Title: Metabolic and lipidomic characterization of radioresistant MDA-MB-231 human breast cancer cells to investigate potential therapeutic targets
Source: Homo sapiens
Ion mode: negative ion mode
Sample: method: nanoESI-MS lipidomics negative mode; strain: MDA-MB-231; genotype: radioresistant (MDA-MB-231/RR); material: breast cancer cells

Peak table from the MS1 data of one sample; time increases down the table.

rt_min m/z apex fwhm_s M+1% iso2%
0.89 887.7 5.5e3 1 - -
0.89 587.9 5.3e3 10 - -
0.89 595.0 5.2e3 7 - -
0.89 593.4 4.9e3 2 - -
0.89 1063.0 4.0e3 20 - -
0.89 1063.1 3.9e3 9 - -
0.89 617.4 3.8e3 2 - -
0.89 721.6 3.7e3 4 - -
0.89 776.6 3.6e3 5 - -
0.89 766.4 4.1e3 3 - -
0.89 775.3 3.0e3 3 - -
0.89 607.3 6.6e3 3 - -
0.89 535.7 6.0e3 8 - -
0.89 808.9 5.7e3 12 - -
0.89 816.3 3.3e3 6 - -
0.89 557.7 2.9e3 6 - -
0.90 592.2 7.2e3 9 - -
0.90 810.5 3.7e3 6 - -
0.90 511.4 3.1e3 2 - -
0.90 569.4 2.9e3 1 - -
0.90 865.5 2.8e3 4 - -
0.90 746.6 3.0e3 5 - -
0.90 761.5 6.6e3 6 - -
0.90 640.4 3.3e3 1 - -
0.90 1042.5 3.0e3 9 - -
0.90 790.9 2.9e3 2 - -
0.90 596.6 5.7e3 2 - -
0.90 631.2 4.0e3 1 - -
0.90 1030.8 2.9e3 3 - -
0.91 539.0 6.1e3 9 - -
0.91 595.5 4.4e3 1 - -
0.91 597.3 4.2e3 4 - -
0.91 1039.6 3.3e3 1 - -
0.91 638.1 3.0e3 7 - -
0.91 536.1 6.3e3 6 - -
0.91 540.1 4.0e3 6 - -
0.91 887.3 3.6e3 1 - -
0.91 510.1 3.1e3 7 - -
0.91 804.3 2.9e3 6 - -
0.91 577.7 5.7e3 1 - -
0.91 1040.7 3.8e3 10 - -
0.91 833.1 3.2e3 10 - -
0.91 635.1 3.2e3 8 - -
0.91 1063.9 2.9e3 9 - -
0.91 863.6 4.7e3 8 - -
0.91 537.9 4.5e3 5 - -
0.91 551.0 3.8e3 4 - -
0.91 534.0 3.7e3 5 - -
0.91 590.7 3.2e3 5 - -
0.91 807.0 6.0e3 3 - -
0.91 582.0 4.8e3 2 - -
0.91 616.9 4.2e3 3 - -
0.91 640.0 4.0e3 9 - -
0.91 1064.8 3.3e3 5 - -
0.91 628.2 3.2e3 8 - -
0.91 1088.3 3.1e3 9 - -
0.92 592.3 6.2e3 7 - -
0.92 758.2 5.6e3 15 - -
0.92 559.3 5.4e3 3 - -
0.92 576.1 5.0e3 13 - -
0.92 550.0 4.9e3 7 - -
0.92 831.6 4.7e3 10 - -
0.92 630.2 4.1e3 11 - -
0.92 758.6 3.7e3 3 - -
0.92 626.8 2.8e3 1 - -
0.92 633.0 4.0e3 4 - -
0.92 1038.3 3.4e3 7 - -
0.92 639.4 3.2e3 7 - -
0.92 509.9 3.0e3 2 - -
0.92 549.7 2.9e3 4 - -
0.92 551.1 4.3e3 10 - -
0.92 888.5 3.1e3 4 68 -
0.92 618.3 3.1e3 2 - -
0.92 612.2 7.2e3 20 - -
0.92 783.9 4.2e3 10 - -
0.92 615.4 4.0e3 2 - -
0.92 1041.8 3.8e3 5 - -
0.92 837.3 3.0e3 3 - -
0.92 568.3 6.6e3 1 - -
0.92 632.2 4.5e3 12 - -
0.92 549.8 4.4e3 1 - -
0.92 831.5 3.7e3 7 - -
0.92 509.8 3.4e3 8 - -
0.92 533.6 3.0e3 2 - -
0.93 806.0 4.6e3 3 - -
0.93 579.1 4.3e3 9 - -
0.93 618.0 4.0e3 6 - -
0.93 577.2 3.3e3 6 - -
0.93 886.6 6.3e3 8 - -
0.93 718.8 5.7e3 1 - -
0.93 819.5 4.9e3 6 - -
0.93 1042.5 3.7e3 4 - -
0.93 888.6 3.6e3 8 59 -
0.93 606.8 7.1e3 8 - -
0.93 511.0 4.8e3 4 51 -
0.93 721.5 4.2e3 7 - -
0.93 861.7 3.9e3 3 68 -
0.93 628.2 3.6e3 10 - -
0.93 634.2 3.5e3 4 - -
0.93 605.1 3.2e3 2 - -
